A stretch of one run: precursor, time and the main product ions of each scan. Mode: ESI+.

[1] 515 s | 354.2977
m/z       intensity
252.266   999
254.246   578
212.236   507
147.117   431
354.296   385
215.178   342
121.102   340
109.100   339
173.132   338
145.099   333
133.100   314
149.132   303
161.131   303
107.086   298
253.268   281
236.234   233
119.085   230
175.146   220

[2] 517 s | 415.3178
m/z       intensity
397.307   999
413.262   677
145.100   659
159.114   485
213.162   456
171.116   377
398.311   324
227.181   306
135.118   297
253.193   293
161.132   289
147.118   280
247.165   261
254.206   258
188.147   256
149.131   231
133.102   230
199.148   223

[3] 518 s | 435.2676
m/z       intensity
435.268   999
433.301   773
141.065   610
160.097   167
433.250   132
383.326   122
142.088   112
333.241   111
375.248   102
295.149   92
133.100   83
187.146   75
255.207   73
215.176   72
152.073   72
147.114   62
157.103   62
416.321   62

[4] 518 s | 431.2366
m/z       intensity
141.065   999
431.236   499
165.088   205
329.207   191
312.286   180
119.084   178
429.263   177
195.136   161
152.070   146
375.254   137
255.209   136
121.065   130
135.079   128
159.117   128
147.114   122
374.298   122
395.291   122
213.160   112

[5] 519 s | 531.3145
m/z       intensity
153.040   999
531.319   303
152.057   280
136.013   174
529.306   136
103.040   101
135.117   99
121.099   95
489.300   83
159.115   77
368.257   76
166.092   69
154.037   66
145.101   61
173.134   60
146.101   56
283.243   56
470.378   54

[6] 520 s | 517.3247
m/z       intensity
139.049   999
517.327   548
121.039   213
136.060   132
515.333   111
140.053   102
415.292   78
103.040   61
499.313   60
356.290   57
184.072   45
357.297   35
113.057   32
500.304   31

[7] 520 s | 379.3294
m/z       intensity
379.329   999
377.263   176
131.085   163
119.085   125
145.101   100
117.067   89
121.099   84
135.118   76
133.100   72
141.067   71
155.070   67
338.296   67
157.100   66
183.110   64
132.065   62
361.317   61
159.115   60
129.068   60

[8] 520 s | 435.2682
m/z       intensity
435.269   999
141.065   750
433.302   683
383.328   199
433.252   187
147.115   163
142.086   154
375.248   130
333.239   126
384.330   124
109.100   123
357.239   121
213.161   93
334.242   93
138.088   90
160.096   83
162.093   78
199.143   78

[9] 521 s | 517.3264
m/z       intensity
139.049   999
517.328   681
141.066   233
136.062   216
121.040   203
515.330   149
140.053   105
415.291   79
457.304   70
113.058   68
356.291   67
103.038   59
147.115   55
499.319   55
184.072   51
458.311   50
514.338   48
159.115   47

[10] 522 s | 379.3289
m/z       intensity
379.330   999
117.069   370
377.265   196
143.084   185
209.132   176
109.103   167
105.069   141
171.115   132
161.096   122
155.082   121
131.086   119
129.067   115
136.074   110
157.102   107
221.129   101
145.101   93
115.052   92
181.101   92

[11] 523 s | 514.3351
m/z       intensity
136.061   999
139.050   382
137.063   114
514.338   106
121.039   99
351.306   97
454.316   71
173.132   63
113.060   59
415.289   54
135.114   51
495.336   48
496.331   44
147.114   42
121.066   39
255.205   38
352.311   35
305.301   32

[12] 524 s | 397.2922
m/z       intensity
397.289   999
382.307   475
173.133   403
155.068   400
118.049   350
159.115   323
143.083   317
146.082   308
131.080   304
119.087   299
141.060   264
96.053    260
99.042    258
201.160   253
142.085   246
213.121   227
174.115   224
137.096   220

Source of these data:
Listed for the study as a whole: Homo sapiens, Rattus norvegicus
Acquired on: maXis
Preparation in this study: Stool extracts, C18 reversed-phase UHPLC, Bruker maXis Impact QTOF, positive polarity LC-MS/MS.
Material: stool
Method: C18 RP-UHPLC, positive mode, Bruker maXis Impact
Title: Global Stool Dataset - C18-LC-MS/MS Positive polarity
